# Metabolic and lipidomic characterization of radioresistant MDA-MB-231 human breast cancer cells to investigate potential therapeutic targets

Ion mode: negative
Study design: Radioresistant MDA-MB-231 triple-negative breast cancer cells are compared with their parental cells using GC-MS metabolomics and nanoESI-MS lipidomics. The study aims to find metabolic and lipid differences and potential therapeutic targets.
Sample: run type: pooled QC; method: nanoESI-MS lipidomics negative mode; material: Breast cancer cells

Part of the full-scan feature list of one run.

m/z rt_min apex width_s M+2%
716.5 1.32 2.4e3 7 -
1040.9 1.32 2.3e3 2 -
592.4 1.32 5.1e3 3 -
590.1 1.32 4.3e3 6 -
607.2 1.32 4.0e3 3 -
607.6 1.32 3.9e3 3 -
591.1 1.32 3.3e3 4 -
510.7 1.32 3.1e3 3 -
636.1 1.32 2.2e3 6 -
758.0 1.32 4.8e3 15 -
595.8 1.32 4.4e3 2 -
775.5 1.32 3.2e3 7 -
776.5 1.32 2.7e3 4 -
789.3 1.32 5.5e3 10 -
560.5 1.32 5.3e3 6 -
863.6 1.32 5.2e3 5 -
612.5 1.32 4.7e3 18 -
746.6 1.32 3.1e3 3 -
638.2 1.32 2.8e3 4 -
630.1 1.32 2.5e3 8 -
883.5 1.32 2.4e3 4 -
837.5 1.32 2.2e3 7 -
629.9 1.32 2.2e3 2 -
818.4 1.33 5.7e3 3 -
886.7 1.33 5.6e3 3 -
609.5 1.33 5.0e3 6 -
614.3 1.33 3.5e3 5 -
1064.6 1.33 3.1e3 10 -
539.9 1.33 2.9e3 3 -
551.1 1.33 3.8e3 7 -
540.1 1.33 3.3e3 17 -
758.6 1.33 3.3e3 6 -
888.6 1.33 3.1e3 6 -
512.0 1.33 2.5e3 6 -
1062.0 1.33 2.4e3 6 -
747.6 1.33 5.9e3 3 -
610.0 1.33 5.9e3 7 -
548.9 1.33 2.8e3 8 -
888.7 1.33 2.7e3 1 -
750.6 1.33 2.6e3 7 -
549.8 1.33 2.5e3 2 -
1039.3 1.33 2.3e3 3 -
580.3 1.33 4.2e3 7 -
550.1 1.33 4.1e3 8 -
550.3 1.33 3.2e3 1 -
816.6 1.33 2.8e3 1 -
656.2 1.33 2.2e3 3 -
1066.2 1.33 3.9e3 15 -
1065.2 1.33 2.9e3 3 -
569.0 1.33 2.9e3 7 -
1039.8 1.33 2.7e3 9 -
1069.7 1.33 2.3e3 11 -
606.0 1.33 2.3e3 1 -
560.0 1.34 4.9e3 14 -
583.4 1.34 4.2e3 1 -
591.0 1.34 3.2e3 8 -
783.7 1.34 3.1e3 7 -
844.5 1.34 2.8e3 8 -
719.4 1.34 2.4e3 2 -
576.0 1.34 3.5e3 7 -
616.7 1.34 3.1e3 2 -
598.1 1.34 3.1e3 2 -
832.5 1.34 2.9e3 5 -
598.8 1.34 2.4e3 7 -
605.1 1.34 2.4e3 8 -
814.4 1.34 2.3e3 3 -
595.2 1.34 5.8e3 6 -
557.1 1.34 5.3e3 5 -
592.1 1.34 4.4e3 7 -
833.7 1.34 3.9e3 7 -
617.0 1.34 3.6e3 8 -
578.6 1.34 3.4e3 2 -
578.9 1.34 3.0e3 7 -
804.4 1.34 3.0e3 10 -
887.1 1.34 2.5e3 3 -
884.6 1.34 2.4e3 7 -
831.2 1.34 2.3e3 3 -
764.4 1.34 2.3e3 4 -
790.5 1.34 4.7e3 9 -
758.0 1.34 4.3e3 7 -
1042.3 1.34 2.3e3 2 -
836.5 1.35 4.3e3 3 -
641.8 1.35 2.4e3 9 -
819.7 1.35 2.3e3 1 -
748.6 1.35 5.3e3 4 -
774.5 1.35 3.6e3 7 -
534.1 1.35 3.2e3 3 -
552.2 1.35 3.1e3 3 -
766.5 1.35 2.9e3 3 -
559.6 1.35 2.7e3 1 -
889.6 1.35 2.6e3 12 -
606.1 1.35 2.5e3 4 -
1042.5 1.35 2.3e3 10 -
773.6 1.35 2.3e3 8 -
594.8 1.35 4.1e3 2 -
618.4 1.35 2.4e3 2 -
548.1 1.35 2.4e3 6 -
749.1 1.35 2.2e3 2 -
608.4 1.35 5.2e3 3 -
568.4 1.35 4.7e3 1 -
539.4 1.35 4.4e3 2 -
861.6 1.35 3.6e3 6 -
750.5 1.35 3.2e3 4 -
762.1 1.35 3.0e3 5 -
1063.2 1.35 2.5e3 2 -
634.9 1.35 2.4e3 10 -
509.1 1.35 5.9e3 7 -
577.3 1.35 3.2e3 9 -
721.6 1.35 2.4e3 9 -
596.3 1.36 5.1e3 6 -
580.2 1.36 4.1e3 13 -
557.1 1.36 3.7e3 3 -
1040.6 1.36 3.5e3 7 -
557.9 1.36 3.4e3 4 -
577.6 1.36 3.0e3 1 -
630.7 1.36 3.0e3 5 -
886.3 1.36 3.0e3 1 -
644.1 1.36 2.4e3 6 -
887.6 1.36 5.2e3 5 -
807.1 1.36 3.8e3 1 -
632.9 1.36 3.1e3 14 -
766.5 1.36 2.3e3 6 -
1036.7 1.36 2.2e3 2 -
511.0 1.36 4.2e3 9 -
836.9 1.36 2.8e3 1 -
1062.7 1.36 2.7e3 9 -
1064.3 1.36 2.5e3 2 -
1012.5 1.36 2.5e3 11 -
847.6 1.36 2.2e3 3 -
596.8 1.36 4.2e3 11 -
784.5 1.36 4.0e3 5 -
595.9 1.36 3.9e3 2 -
576.0 1.36 3.6e3 6 -
600.5 1.36 2.7e3 6 -
862.8 1.36 2.5e3 3 -
1014.7 1.36 2.5e3 3 -
777.3 1.36 2.3e3 2 -
844.4 1.36 2.3e3 7 -
538.8 1.36 5.7e3 11 -
761.4 1.36 5.4e3 7 -
567.9 1.36 4.3e3 3 -
590.3 1.36 4.0e3 1 -
589.8 1.36 3.5e3 6 -
750.7 1.36 2.9e3 2 -
1067.6 1.36 2.7e3 12 -
888.3 1.36 2.7e3 3 -
618.4 1.36 2.4e3 1 -
911.6 1.36 2.3e3 3 -
1056.6 1.36 2.2e3 3 -
604.7 1.36 2.2e3 4 -
783.9 1.37 4.9e3 7 -
558.1 1.37 3.8e3 6 -
719.6 1.37 3.0e3 8 -
552.0 1.37 2.9e3 5 -
614.3 1.37 2.8e3 1 -
816.4 1.37 2.5e3 4 -
745.6 1.37 2.3e3 5 -
538.1 1.37 5.9e3 15 -
863.6 1.37 5.2e3 3 -
808.7 1.37 4.1e3 6 -
613.1 1.37 4.1e3 1 -
835.8 1.37 3.7e3 3 -
510.5 1.37 3.0e3 2 -
617.5 1.37 2.2e3 3 -
792.5 1.37 2.2e3 3 -
568.5 1.37 4.3e3 1 -
630.5 1.37 3.5e3 6 -
883.5 1.37 2.2e3 3 -
578.1 1.37 5.6e3 6 -
612.1 1.37 5.2e3 12 -
508.7 1.37 3.9e3 2 -
631.2 1.37 2.9e3 4 -
600.2 1.37 2.9e3 9 -
1012.7 1.37 2.8e3 4 -
1038.7 1.37 2.6e3 3 -
889.7 1.37 2.4e3 1 -
765.4 1.37 2.3e3 4 -
614.1 1.38 4.2e3 7 -
556.6 1.38 3.4e3 3 -
558.1 1.38 3.4e3 4 -
1086.5 1.38 2.2e3 5 -
718.6 1.38 5.5e3 6 -
833.4 1.38 3.2e3 6 -
810.4 1.38 3.0e3 8 -
640.0 1.38 2.6e3 7 -
792.4 1.38 2.5e3 8 -
1062.7 1.38 2.4e3 13 -
622.2 1.38 2.3e3 6 -
1060.5 1.38 2.3e3 12 -
592.2 1.38 4.8e3 5 -
774.5 1.38 2.8e3 6 -
599.4 1.38 2.5e3 14 -
1088.7 1.38 2.4e3 2 -
838.4 1.38 2.3e3 6 -
615.9 1.38 5.7e3 4 -
785.0 1.38 5.2e3 3 -
606.5 1.38 4.7e3 9 -
807.0 1.38 4.7e3 9 -
864.5 1.38 3.5e3 2 -
534.4 1.38 3.3e3 1 -
